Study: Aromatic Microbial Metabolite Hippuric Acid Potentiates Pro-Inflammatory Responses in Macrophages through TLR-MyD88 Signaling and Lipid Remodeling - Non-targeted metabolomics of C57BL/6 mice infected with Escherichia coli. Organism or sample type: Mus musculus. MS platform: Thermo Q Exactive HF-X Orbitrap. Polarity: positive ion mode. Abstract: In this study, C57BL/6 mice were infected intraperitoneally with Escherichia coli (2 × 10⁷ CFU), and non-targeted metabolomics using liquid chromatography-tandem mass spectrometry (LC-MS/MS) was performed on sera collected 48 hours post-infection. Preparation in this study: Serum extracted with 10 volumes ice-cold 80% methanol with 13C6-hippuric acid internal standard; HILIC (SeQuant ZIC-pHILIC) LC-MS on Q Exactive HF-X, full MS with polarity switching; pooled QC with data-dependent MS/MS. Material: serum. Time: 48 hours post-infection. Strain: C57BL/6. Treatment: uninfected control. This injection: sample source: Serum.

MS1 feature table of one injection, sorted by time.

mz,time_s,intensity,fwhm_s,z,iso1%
75.0315,549,4.8e5,11,-,-
141.1139,550,2.9e6,33,-,-
173.0925,550,1.9e6,10,-,-
130.0457,550,1.7e6,11,-,-
130.0556,550,1.5e6,10,-,-
85.0417,550,1.3e6,13,-,-
82.0654,550,8.5e5,13,-,-
129.6201,550,7.9e5,3,-,-
225.0541,550,7.5e5,16,-,-
213.0949,550,5.7e5,17,-,-
147.0838,551,3.7e6,9,-,-
59.0367,551,3.7e5,8,-,-
88.0759,552,4.0e6,22,-,-
147.0634,552,3.5e6,11,1,17
153.0775,552,2.1e6,9,-,-
89.0551,552,1.0e6,8,-,-
56.0492,552,6.4e5,18,-,-
84.0810,552,5.6e5,8,-,-
125.0713,552,5.5e5,19,-,-
87.0443,552,4.4e5,9,-,-
249.1854,552,3.5e5,26,-,-
149.0578,554,5.7e6,10,-,-
147.0816,554,4.3e6,4,-,-
147.0841,554,2.6e6,7,-,-
130.0543,554,1.8e6,4,-,-
127.0869,554,1.2e6,10,-,-
136.0640,554,9.7e5,8,-,-
128.0710,554,8.4e5,27,-,-
185.0926,554,3.9e5,26,-,-
258.1106,555,6.7e6,5,-,-
184.0738,555,5.1e6,3,-,-
175.0718,555,3.8e6,9,1,9
249.1085,555,2.2e6,10,1,16
126.0553,555,1.8e6,78,-,-
162.1128,555,1.6e6,5,-,-
126.0223,555,1.4e6,6,-,-
159.1577,555,1.2e6,27,-,-
212.0895,555,7.0e5,7,-,-
204.1235,555,5.8e5,3,-,-
177.0550,556,9.6e5,148,-,-
212.0902,556,7.8e5,3,-,-
172.1166,556,6.1e5,129,-,-
228.1964,556,3.7e5,18,-,-
163.0756,556,3.3e5,7,-,-
133.0740,556,3.2e5,8,-,-
88.0760,557,4.8e6,14,-,-
155.0431,557,3.2e6,8,-,-
61.0400,557,1.8e6,9,-,-
177.1238,557,1.1e6,18,-,-
460.1947,557,5.5e5,8,-,-
450.2141,557,4.1e5,5,-,-
266.1238,557,4.0e5,10,-,-
599.6156,558,6.1e6,11,3,96
87.0556,558,1.9e6,9,-,-
116.0346,558,1.5e6,10,-,-
106.0498,558,7.7e5,6,-,-
90.0916,558,7.2e5,251,-,-
222.0800,558,6.9e5,9,-,-
245.1136,558,6.5e5,9,-,-
101.0600,558,4.9e5,17,-,-
265.1148,558,3.2e5,6,-,-
163.0717,559,6.8e5,10,-,-
148.0971,559,3.6e5,20,-,-
135.1019,560,4.7e6,76,-,-
59.0607,560,4.1e6,31,-,-
76.0395,560,3.8e6,3,-,-
205.0825,560,4.7e5,9,-,-
90.0553,561,5.1e6,8,-,-
100.0760,561,7.4e5,38,-,-
391.2849,561,5.0e5,103,-,-
176.0558,563,5.3e6,8,1,5
262.0511,563,1.8e6,12,-,-
212.0896,563,9.5e5,11,-,-
158.0452,563,7.7e5,9,-,-
329.0056,563,4.5e5,130,-,-
216.0637,564,5.0e6,9,1,5
148.0801,564,5.0e6,8,-,-
110.0573,564,3.2e6,3,-,-
141.1139,564,2.9e6,23,-,-
98.0604,564,1.7e6,9,-,-
565.9332,564,8.1e5,8,3,81
238.0455,564,6.9e5,8,-,-
193.1341,564,4.0e5,134,-,-
298.0532,564,3.4e5,10,-,-
308.0915,564,3.3e5,16,-,-
204.1348,565,1.2e6,11,-,-
315.1590,565,3.9e5,17,-,-
118.0866,566,6.3e6,17,-,-
134.0451,566,4.7e6,6,-,-
59.0607,566,3.8e6,5,-,-
102.1280,566,5.7e5,101,-,-
175.1083,566,5.0e5,12,-,-
74.0603,566,4.9e5,28,-,-
309.1299,566,4.4e5,6,-,-
114.0918,567,6.1e6,10,-,-
60.0448,567,4.8e6,9,-,-
285.1199,567,3.5e6,8,1,15
156.0772,567,2.5e6,8,1,6
79.0433,567,2.1e6,9,-,-
219.1344,567,5.6e5,11,-,-
111.0556,567,4.6e5,118,-,-
172.0722,567,4.1e5,11,-,-
204.0872,567,3.5e5,9,-,-
88.0396,568,4.8e6,10,-,-
53.0231,568,1.3e6,30,-,-
168.0443,568,8.9e5,8,-,-
213.0953,568,7.6e5,29,-,-
117.0662,568,6.7e5,10,-,-
210.0880,568,5.5e5,7,-,-
184.0279,568,5.2e5,8,-,-
196.0808,568,4.6e5,35,-,-
107.0473,568,4.6e5,11,-,-
92.0467,568,4.4e5,8,-,-
239.1066,568,4.1e5,12,-,-
288.0014,568,3.6e5,8,-,-
63.0485,568,3.3e5,10,-,-
83.0606,569,2.4e6,11,-,-
178.0715,569,1.8e6,8,-,-
384.1157,569,1.7e6,8,1,17
255.1344,569,7.3e5,9,-,-
212.0698,569,3.4e5,21,-,-
116.0709,571,2.6e6,15,-,-
547.5820,571,2.2e6,10,3,89
150.0765,571,1.7e6,9,-,-
212.0900,571,9.9e5,26,-,-
215.0948,571,3.9e5,26,-,-
295.0077,571,3.8e5,11,-,-
176.0975,572,1.4e6,6,-,-
333.1410,572,1.0e6,8,-,-
70.0652,572,9.1e5,5,-,-
164.0921,572,6.7e5,8,-,-
119.0585,572,4.6e5,9,-,-
149.0601,572,3.8e5,391,-,-
329.1496,572,3.3e5,8,-,-
139.0556,573,2.3e6,12,-,-
138.0586,573,1.6e6,12,-,-
548.2502,573,7.9e5,10,-,-
278.0641,573,7.7e5,8,-,-
231.0981,573,6.7e5,9,-,-
360.1505,573,4.6e5,21,-,-
205.0825,574,4.8e6,5,-,-
135.0422,574,1.3e6,14,-,-
106.0865,574,9.5e5,17,-,-
140.0111,574,5.2e5,10,-,-
250.9988,574,3.8e5,7,-,-
130.0501,575,7.0e6,14,-,-
98.9845,575,4.1e6,8,-,-
176.0982,575,3.0e6,6,-,-
195.0034,575,7.9e5,11,-,-
190.0480,575,7.0e5,7,-,-
176.1130,575,6.7e5,5,-,-
176.0899,575,6.2e5,8,-,-
306.0590,575,4.5e5,9,-,-
96.0447,575,4.3e5,14,-,-
159.0727,576,1.5e6,6,-,-
387.1913,576,9.2e5,11,1,22
365.0609,576,4.6e5,8,-,-
218.1109,576,3.9e5,43,-,-
642.3260,576,3.7e5,10,3,160
272.0180,576,3.6e5,10,-,-
114.0553,577,4.5e6,10,1,4
70.0654,577,2.5e6,10,1,5
141.0662,577,1.0e6,10,-,-
212.1003,577,8.0e5,37,-,-
200.1034,577,8.0e5,9,-,-
230.9915,577,7.2e5,13,-,-
97.0763,577,3.8e5,11,-,-
131.0819,577,3.4e5,9,-,-
133.0863,577,3.2e5,79,-,-
177.1005,578,6.0e6,11,1,6
115.0869,578,3.2e6,11,1,5
133.0975,578,2.5e6,10,-,-
298.1014,578,1.1e6,9,1,12
214.0592,578,8.8e5,11,-,-
158.0928,578,7.7e5,10,-,-
241.1551,578,6.9e5,139,-,-
373.1812,578,5.2e5,7,-,-
419.3162,578,5.1e5,190,-,-
188.0559,578,4.1e5,18,-,-
204.1235,578,3.9e5,10,-,-
198.0854,580,6.9e6,8,1,7
176.0851,580,1.4e6,8,-,-
246.1453,580,7.1e5,9,-,-
332.1932,580,5.5e5,8,-,-
222.1129,580,3.8e5,59,-,-
176.7849,580,3.4e5,9,-,-
172.1336,581,2.4e6,69,-,-
305.1459,581,1.7e6,9,1,15
176.0907,581,7.3e5,8,-,-
142.0503,581,4.9e5,15,-,-
332.1569,581,4.8e5,7,-,-
159.0701,581,3.3e5,12,-,-
220.0674,581,3.2e5,7,-,-
159.0816,582,1.0e6,11,-,-
73.0650,582,4.3e5,285,-,-
159.0603,582,4.3e5,14,-,-
118.0865,584,5.7e6,6,-,-
134.0451,584,5.7e6,9,-,-
59.0607,584,4.7e6,9,-,-
195.1232,584,2.0e6,7,-,-
